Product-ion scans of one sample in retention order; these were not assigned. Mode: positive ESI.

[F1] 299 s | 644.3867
Product m/z: 89.058; 118.103; 129.099; 134.094; 146.094; 150.126; 154.931; 198.129; 215.124; 243.152; 265.154; 281.159; 294.175; 321.972; 355.255; 366.349; 398.096; 446.760; 447.258; 448.309; 500.356; 526.237; 539.864; 544.093; 581.217; 602.500; 606.850; 621.394; 623.447; 627.381; 637.336; 641.328; 641.376; 642.333; 642.394; 644.392
RelativeIntensity: 775; 424; 468; 424; 716; 468; 438; 453; 497; 862; 818; 453; 482; 877; 526; 512; 526; 775; 585; 482; 482; 438; 497; 512; 453; 555; 468; 453; 512; 658; 468; 453; 453; 482; 482; 9999

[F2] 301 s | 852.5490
Product m/z: 163.074; 168.097; 179.095; 180.103; 191.105; 194.100; 196.128; 205.117; 209.115; 215.112; 222.185; 291.194; 320.197; 373.269; 391.281; 418.292; 428.280; 429.301; 485.307; 501.336; 517.376; 534.389; 535.394; 595.380; 597.345; 669.431; 713.449; 736.472; 738.464; 739.462; 834.537; 835.527; 836.557; 837.553; 850.534; 852.550
RelativeIntensity: 409; 576; 290; 268; 312; 268; 255; 259; 1288; 272; 567; 431; 422; 303; 488; 1543; 272; 532; 580; 422; 352; 1318; 312; 268; 417; 382; 321; 479; 681; 365; 519; 431; 519; 360; 426; 9999

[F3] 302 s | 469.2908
Product m/z: 86.060; 86.098; 101.983; 124.075; 137.097; 149.138; 150.099; 153.082; 159.085; 163.112; 177.060; 177.107; 181.085; 206.996; 208.090; 215.157; 219.170; 233.079; 260.119; 265.145; 352.284; 378.956; 399.256; 413.127; 417.303; 431.323; 439.136; 449.338; 451.340; 453.159; 453.204; 453.255; 461.260; 467.226; 467.296; 469.292
RelativeIntensity: 748; 903; 1059; 872; 1090; 1090; 1215; 779; 841; 1152; 841; 779; 748; 934; 2274; 903; 872; 1028; 1215; 841; 872; 934; 841; 1028; 934; 1776; 779; 1121; 841; 810; 779; 872; 997; 1463; 2336; 9999

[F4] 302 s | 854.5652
Product m/z: 168.098; 177.094; 180.100; 194.105; 209.117; 210.123; 219.137; 221.127; 231.149; 291.196; 413.275; 418.290; 419.299; 429.300; 464.337; 469.291; 485.297; 500.338; 501.344; 534.387; 535.393; 562.379; 595.379; 598.349; 613.403; 695.437; 711.471; 729.476; 738.464; 834.545; 835.542; 836.550; 837.554; 851.548; 852.550; 854.567
RelativeIntensity: 418; 418; 980; 404; 835; 377; 349; 445; 377; 1089; 349; 1910; 965; 835; 370; 404; 452; 863; 521; 2048; 1185; 507; 363; 390; 555; 466; 486; 370; 774; 952; 390; 1294; 521; 411; 9999; 9892

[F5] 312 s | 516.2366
Product m/z: 237.094; 238.101; 239.107; 250.105; 251.107; 264.080; 264.115; 276.114; 306.127; 320.144; 321.141; 337.146; 338.155; 339.160; 346.123; 380.201; 381.207; 382.203; 406.182; 407.181; 516.240
RelativeIntensity: 705; 2868; 384; 1131; 537; 307; 422; 326; 671; 1529; 465; 700; 5058; 528; 901; 9999; 2551; 614; 3313; 523; 2883

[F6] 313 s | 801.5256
Product m/z: 411.250; 412.253; 413.264; 414.268; 799.512; 801.529
RelativeIntensity: 9999; 2893; 2308; 586; 542; 458

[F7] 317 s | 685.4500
Product m/z: 89.056; 110.073; 133.086; 135.112; 145.104; 147.118; 181.120; 199.156; 205.102; 219.111; 227.180; 228.190; 242.137; 247.166; 258.111; 285.219; 337.258; 355.261; 356.266; 357.146; 357.270; 373.272; 374.279; 398.289; 501.305; 506.262; 510.272; 518.364; 536.806; 649.198; 667.400; 673.239; 675.460; 682.403; 683.314; 683.351
RelativeIntensity: 712; 602; 657; 657; 803; 876; 821; 912; 602; 547; 1660; 511; 620; 693; 931; 638; 767; 8300; 3066; 1988; 1022; 9999; 1241; 584; 529; 529; 547; 675; 620; 566; 529; 566; 638; 1660; 566; 785

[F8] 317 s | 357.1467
Product m/z: 83.046; 91.053; 95.083; 101.061; 105.066; 115.055; 123.114; 131.078; 132.992; 133.102; 144.046; 145.098; 147.117; 155.081; 172.116; 177.128; 179.012; 185.129; 195.171; 200.144; 203.071; 227.173; 229.157; 261.180; 263.236; 267.266; 273.181; 296.216; 319.246; 322.129; 337.257; 338.263; 348.932; 355.264; 355.316; 357.145
RelativeIntensity: 829; 718; 690; 746; 580; 856; 1105; 635; 746; 718; 773; 746; 718; 580; 608; 1105; 663; 580; 773; 801; 801; 939; 718; 635; 608; 994; 690; 690; 884; 939; 994; 746; 663; 9999; 912; 9999

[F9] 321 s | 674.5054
Product m/z: 117.086; 131.069; 133.093; 134.084; 137.868; 147.078; 174.065; 189.096; 231.114; 233.180; 234.179; 245.002; 270.137; 299.140; 334.181; 343.143; 344.131; 357.150; 358.150; 360.139; 370.142; 373.120; 373.267; 381.094; 425.157; 496.739; 508.758; 526.354; 548.405; 566.193; 603.983; 612.307; 612.342; 637.362; 655.895; 674.512
RelativeIntensity: 1339; 5131; 1116; 1161; 1295; 1071; 1205; 1384; 1250; 1339; 1964; 1071; 1250; 1116; 1161; 1250; 1339; 5805; 2590; 1071; 1250; 1473; 1116; 1161; 1295; 1295; 1161; 1161; 1205; 1116; 1250; 1116; 1428; 1562; 1161; 9999

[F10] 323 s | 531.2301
Product m/z: 79.051; 110.069; 153.090; 159.125; 171.058; 174.951; 176.149; 179.222; 185.080; 199.134; 205.156; 211.112; 221.981; 231.041; 238.134; 250.101; 273.181; 276.121; 292.111; 292.156; 320.093; 354.126; 354.155; 396.195; 397.195; 420.248; 422.170; 423.173; 424.194; 451.361; 496.338; 513.180; 513.323; 528.104; 529.300; 531.226
RelativeIntensity: 870; 807; 931; 1242; 870; 870; 1242; 745; 807; 901; 1460; 807; 1242; 1118; 776; 5092; 807; 2546; 901; 776; 1398; 962; 1305; 9101; 2827; 901; 870; 1087; 807; 807; 962; 931; 1149; 839; 1180; 9999

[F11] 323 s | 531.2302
Product m/z: 133.102; 136.038; 199.094; 205.140; 216.021; 223.124; 239.112; 241.990; 250.104; 253.140; 264.108; 265.088; 274.165; 276.116; 278.089; 278.135; 292.188; 301.986; 354.152; 371.208; 378.182; 395.906; 396.197; 397.200; 398.201; 411.174; 422.180; 423.182; 431.349; 480.220; 512.831; 513.314; 528.295; 528.352; 529.356; 531.228
RelativeIntensity: 1125; 1155; 1033; 942; 881; 1033; 942; 1003; 4589; 1459; 1033; 881; 912; 2005; 1033; 881; 1033; 912; 4802; 942; 1307; 973; 8876; 2036; 1003; 1094; 2250; 942; 1033; 881; 1125; 1642; 1185; 2127; 973; 9999

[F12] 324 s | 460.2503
Product m/z: 83.083; 102.010; 121.099; 165.088; 168.048; 172.998; 180.047; 185.066; 185.121; 194.064; 203.186; 205.154; 221.191; 239.166; 243.175; 251.117; 257.087; 261.176; 290.164; 330.250; 371.228; 396.231; 397.233; 398.243; 400.237; 411.149; 412.239; 424.229; 425.224; 442.167; 442.244; 443.244; 444.254; 457.326; 458.341; 460.255
RelativeIntensity: 403; 496; 416; 564; 604; 429; 1074; 685; 376; 671; 483; 590; 752; 389; 389; 416; 456; 564; 550; 496; 429; 3342; 564; 712; 712; 523; 429; 939; 631; 550; 9999; 3315; 1396; 671; 577; 2107

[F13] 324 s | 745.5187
Product m/z: 133.082; 140.105; 174.054; 194.116; 195.118; 203.104; 204.106; 209.116; 210.122; 246.160; 285.191; 335.251; 345.207; 357.139; 373.275; 386.271; 405.164; 418.291; 419.298; 435.350; 436.306; 437.316; 500.343; 517.355; 525.348; 534.399; 535.385; 552.405; 553.400; 602.418; 603.412; 699.321; 725.477; 727.501; 728.513; 745.514
RelativeIntensity: 949; 1003; 857; 4909; 1077; 894; 876; 3320; 894; 949; 949; 894; 857; 839; 894; 1460; 1241; 857; 1222; 1040; 4526; 1077; 1241; 1496; 912; 1022; 1095; 8832; 2829; 5893; 1916; 1186; 2390; 4963; 1022; 9999

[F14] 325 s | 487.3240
Product m/z: 77.961; 86.094; 95.084; 127.086; 132.108; 145.097; 151.073; 168.102; 174.983; 192.101; 205.021; 206.009; 213.163; 231.099; 253.160; 299.269; 307.208; 339.269; 383.103; 385.112; 396.149; 401.174; 403.670; 414.285; 417.164; 426.148; 434.313; 437.190; 439.829; 442.194; 445.289; 470.367; 471.028; 471.367; 484.232; 487.329
RelativeIntensity: 1246; 997; 1838; 1059; 1059; 903; 1152; 1090; 997; 903; 903; 1215; 1152; 1028; 965; 1090; 1714; 1090; 1184; 997; 997; 1028; 1059; 934; 2274; 934; 997; 934; 1090; 2274; 1339; 1277; 934; 1993; 1682; 9999

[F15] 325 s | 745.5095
Product m/z: 89.058; 166.121; 177.092; 193.137; 194.117; 209.117; 219.139; 222.186; 246.141; 257.175; 357.149; 359.342; 369.141; 418.296; 436.308; 437.303; 439.171; 459.357; 487.323; 500.336; 517.343; 517.367; 534.393; 535.379; 552.400; 553.400; 554.410; 602.415; 603.417; 725.494; 726.486; 727.506; 728.505; 743.427; 743.485; 745.515
RelativeIntensity: 1378; 959; 820; 712; 5156; 2771; 712; 836; 1083; 635; 2059; 743; 696; 2756; 2771; 1316; 635; 635; 975; 1935; 681; 975; 1719; 1083; 9999; 1578; 913; 4799; 2213; 1300; 1378; 3637; 1068; 882; 1192; 9008

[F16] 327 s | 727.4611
Product m/z: 133.080; 133.104; 137.064; 161.132; 163.086; 167.118; 181.097; 192.081; 210.088; 212.982; 225.103; 234.080; 243.045; 243.215; 259.198; 271.936; 296.196; 335.223; 336.220; 357.275; 413.263; 415.232; 415.279; 416.290; 425.203; 426.136; 433.288; 434.295; 495.288; 616.345; 706.402; 709.454; 718.730; 724.307; 724.483; 725.349
RelativeIntensity: 856; 556; 542; 385; 670; 414; 784; 627; 399; 599; 357; 371; 414; 399; 456; 514; 442; 1170; 884; 1483; 599; 699; 9999; 4108; 542; 428; 2012; 599; 485; 371; 442; 399; 371; 685; 399; 970

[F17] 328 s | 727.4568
Product m/z: 143.091; 165.077; 175.145; 209.119; 335.229; 337.104; 338.111; 410.331; 411.325; 413.264; 414.265; 415.282; 416.283; 417.293; 433.288; 434.294; 486.256; 724.346; 725.380; 727.460
RelativeIntensity: 322; 338; 322; 403; 395; 765; 322; 346; 314; 2585; 1023; 9999; 1587; 926; 1297; 371; 314; 330; 322; 459

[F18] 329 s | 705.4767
Product m/z: 112.113; 121.101; 147.114; 159.117; 163.147; 177.088; 177.115; 191.815; 203.177; 215.184; 216.180; 221.147; 229.194; 261.186; 275.203; 328.169; 337.253; 339.273; 355.262; 356.265; 357.140; 357.279; 358.278; 359.281; 373.270; 374.278; 375.285; 376.292; 684.747; 702.424
RelativeIntensity: 470; 386; 495; 319; 579; 378; 420; 344; 437; 378; 437; 378; 663; 311; 437; 353; 781; 798; 2754; 831; 327; 9999; 2158; 395; 2568; 529; 1050; 361; 302; 504

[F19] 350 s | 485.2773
Product m/z: 116.073; 123.118; 155.006; 231.211; 310.303; 313.274; 314.277; 371.165; 393.228; 401.178; 419.178; 423.320; 442.197; 449.275; 467.281
RelativeIntensity: 346; 329; 1483; 302; 453; 9999; 1857; 391; 382; 337; 1288; 329; 666; 666; 586

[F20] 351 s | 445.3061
Product m/z: 103.051; 120.089; 147.110; 149.095; 189.164; 199.082; 213.166; 214.164; 221.099; 223.162; 249.179; 258.991; 262.046; 263.197; 273.182; 289.161; 294.109; 295.014; 309.209; 316.060; 333.204; 339.272; 354.048; 360.284; 365.169; 383.159; 401.167; 407.305; 411.364; 417.198; 419.175; 420.129; 420.199; 430.374; 437.183; 443.298
RelativeIntensity: 9999; 3508; 2446; 2446; 1807; 2233; 3933; 2339; 2339; 2551; 3083; 3083; 2233; 2871; 1914; 2551; 3615; 3722; 4465; 2233; 3190; 3722; 2127; 1914; 3508; 2020; 9144; 4786; 2127; 2871; 8717; 1914; 2233; 2233; 5529; 3083

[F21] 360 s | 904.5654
Product m/z: 119.073; 141.053; 149.137; 164.998; 175.111; 199.141; 207.116; 226.130; 243.047; 249.163; 253.045; 257.147; 258.240; 265.149; 313.269; 385.189; 416.703; 468.275; 482.092; 500.345; 620.415; 661.976; 667.373; 688.716; 761.946; 786.420; 794.278; 816.201; 827.604; 832.781; 865.208; 867.509; 900.445; 900.499; 902.785; 904.568
RelativeIntensity: 527; 548; 781; 570; 570; 633; 527; 781; 527; 612; 675; 548; 654; 1413; 844; 1012; 781; 591; 612; 548; 612; 696; 696; 717; 823; 570; 696; 886; 717; 696; 654; 654; 801; 992; 570; 9999

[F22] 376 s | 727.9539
Product m/z: 87.042; 89.059; 121.064; 131.070; 133.086; 135.080; 144.076; 147.080; 149.096; 166.090; 175.094; 177.111; 199.125; 210.117; 221.140; 243.152; 247.204; 254.137; 265.164; 291.229; 309.186; 331.175; 335.255; 363.177; 407.205; 451.229; 452.233; 495.257; 539.282; 551.304; 716.448; 716.954; 717.447; 724.962; 725.461; 725.963
RelativeIntensity: 625; 2966; 846; 504; 3655; 332; 736; 685; 395; 501; 318; 2028; 671; 370; 1291; 619; 1425; 309; 723; 949; 324; 332; 338; 378; 625; 658; 347; 431; 366; 332; 744; 918; 399; 8693; 9999; 4595

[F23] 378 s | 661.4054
Product m/z: 85.099; 87.043; 89.059; 102.067; 121.065; 127.147; 131.069; 133.085; 144.077; 165.089; 166.088; 175.094; 177.112; 199.129; 209.115; 210.110; 221.137; 243.117; 243.151; 247.206; 254.144; 265.166; 276.155; 291.231; 292.235; 363.178; 407.203; 451.229; 495.259; 650.409; 650.906; 651.405; 658.393; 658.918; 659.421; 661.398
RelativeIntensity: 221; 301; 1667; 281; 451; 257; 330; 2820; 247; 240; 317; 317; 2130; 379; 222; 213; 1072; 214; 330; 521; 425; 564; 217; 1126; 302; 203; 310; 430; 242; 1085; 518; 477; 268; 6044; 4126; 9999

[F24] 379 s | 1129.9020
Product m/z: 149.131; 163.147; 177.162; 195.137; 223.167; 249.184; 263.200; 323.272; 341.284; 359.294; 360.297; 361.301; 735.592; 736.600; 753.604; 754.607; 755.608
RelativeIntensity: 328; 404; 460; 480; 345; 529; 329; 702; 1172; 9999; 2500; 356; 824; 327; 3352; 1636; 417

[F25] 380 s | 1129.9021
Product m/z: 135.115; 163.148; 177.163; 195.138; 209.153; 249.184; 263.200; 323.274; 341.285; 342.286; 359.294; 360.297; 361.304; 735.593; 736.597; 753.605; 754.607; 755.607
RelativeIntensity: 311; 338; 305; 461; 364; 318; 395; 405; 1175; 382; 9999; 2507; 319; 786; 424; 3540; 1711; 376

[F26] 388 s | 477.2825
Product m/z: 92.049; 113.063; 117.071; 121.067; 136.015; 149.102; 165.091; 189.087; 200.072; 210.103; 213.824; 221.147; 244.270; 251.041; 288.217; 301.204; 307.111; 331.183; 340.130; 362.195; 366.174; 388.903; 411.320; 412.190; 419.236; 419.275; 420.245; 421.282; 430.248; 457.195; 461.328; 465.975; 474.302; 474.349; 475.314; 477.281
RelativeIntensity: 156; 162; 238; 197; 191; 156; 249; 267; 174; 168; 203; 429; 168; 307; 156; 168; 429; 156; 191; 174; 197; 156; 151; 156; 452; 261; 272; 151; 284; 156; 174; 185; 180; 220; 272; 9999

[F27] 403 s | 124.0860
Product m/z: 100.028; 124.086
RelativeIntensity: 431; 9999

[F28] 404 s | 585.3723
Product m/z: 89.059; 133.084; 146.093; 155.101; 163.152; 166.092; 177.109; 178.112; 188.099; 199.126; 210.121; 221.131; 243.149; 271.265; 276.153; 278.074; 279.076; 283.173; 384.272; 422.164; 424.157; 462.276; 522.311; 566.387; 568.202; 569.205; 570.193; 574.390; 574.889; 575.890; 582.336; 582.895; 583.339; 583.394; 583.870; 585.373
RelativeIntensity: 1883; 1506; 793; 476; 644; 823; 1060; 654; 535; 624; 734; 476; 1001; 723; 793; 525; 604; 496; 575; 902; 505; 842; 555; 565; 1100; 1031; 624; 1427; 1636; 604; 3725; 1982; 1070; 2160; 515; 9999

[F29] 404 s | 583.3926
Product m/z: 89.060; 117.094; 131.063; 133.086; 166.092; 177.110; 184.103; 203.178; 232.129; 236.127; 239.142; 243.153; 251.204; 276.152; 292.091; 333.190; 345.228; 353.209; 391.191; 401.263; 422.158; 461.284; 462.294; 478.285; 483.777; 521.298; 522.309; 571.910; 572.406; 574.360; 574.879; 580.352; 580.410; 581.329; 581.876; 583.393
RelativeIntensity: 1836; 356; 472; 1987; 641; 1409; 339; 419; 356; 330; 428; 499; 464; 348; 383; 392; 472; 526; 472; 624; 348; 1382; 561; 374; 695; 1034; 374; 374; 428; 553; 428; 651; 660; 9999; 464; 695

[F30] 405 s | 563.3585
Product m/z: 85.103; 89.058; 111.118; 117.088; 133.085; 144.078; 155.103; 165.093; 166.090; 168.107; 177.109; 183.211; 188.101; 199.121; 210.117; 212.133; 221.137; 232.130; 271.268; 276.155; 279.823; 333.214; 444.303; 461.263; 552.366; 552.863; 553.346; 560.310; 560.355; 560.407; 560.886; 561.085; 561.282; 561.338; 561.389; 563.359
RelativeIntensity: 324; 1767; 400; 259; 1507; 584; 346; 378; 378; 287; 881; 470; 757; 967; 432; 259; 378; 654; 319; 476; 422; 313; 249; 605; 1048; 957; 287; 341; 303; 335; 1697; 508; 292; 724; 1805; 9999

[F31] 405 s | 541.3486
Product m/z: 80.053; 87.044; 89.058; 90.064; 133.085; 144.076; 163.079; 175.094; 177.109; 188.099; 199.126; 210.113; 221.137; 223.155; 227.238; 241.197; 301.730; 345.249; 358.289; 377.221; 391.229; 439.249; 479.236; 505.301; 530.353; 530.864; 538.250; 538.838; 539.258; 539.369; 541.348
RelativeIntensity: 741; 417; 3379; 475; 2998; 671; 382; 393; 1921; 845; 1400; 1053; 1007; 405; 683; 393; 555; 451; 451; 613; 393; 1180; 370; 428; 1505; 1632; 1077; 521; 498; 1203; 9999

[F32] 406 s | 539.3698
Product m/z: 89.059; 117.089; 133.084; 134.085; 135.119; 155.099; 166.090; 168.107; 177.110; 183.211; 188.100; 221.137; 227.233; 265.156; 271.268; 276.154; 282.275; 301.218; 333.191; 345.246; 345.744; 367.269; 429.785; 439.252; 440.274; 478.227; 519.381; 530.348; 530.860; 537.248; 539.378
RelativeIntensity: 7895; 1108; 7978; 2575; 1108; 1966; 2383; 2438; 6899; 2937; 4045; 3130; 1717; 1246; 2077; 1357; 1772; 2824; 2771; 2824; 1634; 2243; 1136; 1717; 1108; 1440; 1717; 4875; 7089; 9999; 2907

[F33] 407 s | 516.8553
Product m/z: 89.059; 99.079; 113.134; 117.089; 133.086; 144.076; 146.094; 166.089; 177.109; 186.124; 210.117; 221.140; 232.128; 243.152; 254.142; 271.260; 276.156; 279.207; 298.675; 315.287; 323.220; 417.241; 443.303; 479.251; 505.860; 506.358; 508.302; 508.344; 508.848; 509.336; 509.850; 515.343; 516.858
RelativeIntensity: 8969; 1210; 1587; 2739; 9999; 2778; 2322; 1290; 6113; 2063; 1210; 1507; 3591; 1389; 1846; 1846; 3115; 1468; 1250; 1608; 1250; 7065; 1190; 1269; 2221; 2558; 1190; 8036; 5375; 2580; 1449; 1290; 5414

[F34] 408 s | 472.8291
Product m/z: 89.060; 102.067; 117.090; 133.086; 135.119; 144.078; 166.086; 168.100; 177.112; 183.212; 188.099; 199.121; 210.114; 221.136; 227.239; 232.132; 251.045; 254.146; 265.161; 272.273; 307.091; 362.219; 373.215; 373.715; 377.219; 433.302; 461.841; 464.319; 464.827; 471.294; 472.829
RelativeIntensity: 9999; 2232; 1791; 8232; 1023; 2023; 1883; 1209; 3603; 2302; 2441; 1511; 2093; 3535; 1581; 2209; 1023; 2976; 1675; 1163; 1070; 1279; 5419; 1999; 1953; 1209; 1883; 4209; 1326; 1232; 2929

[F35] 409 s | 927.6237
Product m/z: 89.059; 99.115; 101.060; 105.056; 133.083; 145.098; 175.096; 187.151; 281.174; 293.226; 319.191; 327.196; 395.030; 564.370; 582.681; 625.369; 685.383; 745.417; 805.437; 807.010; 815.513; 863.462; 865.464; 866.443; 911.499; 917.111; 923.073; 923.503; 923.674; 924.495; 924.671; 925.250; 925.478; 925.617; 925.666; 927.626
RelativeIntensity: 169; 116; 96; 88; 437; 116; 175; 113; 90; 93; 99; 85; 85; 85; 110; 212; 212; 217; 262; 135; 88; 158; 640; 121; 88; 88; 88; 361; 1301; 161; 305; 102; 2619; 169; 141; 9999

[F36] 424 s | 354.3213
Product m/z: 75.021; 77.006; 89.041; 113.077; 135.116; 147.081; 147.096; 149.094; 164.109; 167.181; 205.195; 208.008; 238.142; 240.172; 247.133; 247.203; 254.095; 313.289; 331.296; 332.160; 332.309; 336.319; 340.152; 349.304; 351.295; 354.316
RelativeIntensity: 4958; 1626; 1626; 2276; 1544; 1950; 1626; 2519; 1950; 1626; 1301; 2195; 2276; 2114; 1950; 2276; 1463; 1626; 9999; 1301; 3171; 1544; 3008; 1626; 1463; 3984

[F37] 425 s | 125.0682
Product m/z: 83.059; 84.041; 85.050; 97.069; 125.068
RelativeIntensity: 2165; 1568; 2762; 1642; 9999

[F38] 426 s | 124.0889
Product m/z: 83.062
RelativeIntensity: 9999

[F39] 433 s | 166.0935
Product m/z: 84.045; 124.087; 125.083; 148.082; 166.097
RelativeIntensity: 406; 7734; 573; 453; 9999

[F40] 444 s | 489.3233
Product m/z: 85.099; 89.059; 90.065; 107.067; 111.114; 133.085; 166.089; 177.110; 188.104; 210.114; 211.241; 228.939; 232.130; 254.141; 271.208; 271.713; 293.175; 293.728; 294.680; 299.292; 337.242; 362.236; 373.217; 373.720; 377.219; 435.220; 478.329; 478.832; 479.816; 481.269; 484.916; 486.845; 487.268; 487.322; 489.323
RelativeIntensity: 304; 1359; 210; 160; 160; 682; 615; 393; 736; 335; 284; 148; 381; 167; 148; 171; 144; 378; 140; 191; 280; 164; 779; 312; 191; 140; 1005; 502; 164; 245; 152; 327; 156; 1044; 9999

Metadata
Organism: Homo sapiens
Acquired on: maXis
Study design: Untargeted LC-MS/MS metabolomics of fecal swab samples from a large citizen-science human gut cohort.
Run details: extract: 90% ethanol, resuspended in 50% methanol; material: feces; clinical group: unhealthy (not otherwise specified)
Title: AmericanGut3K dataset
Accession: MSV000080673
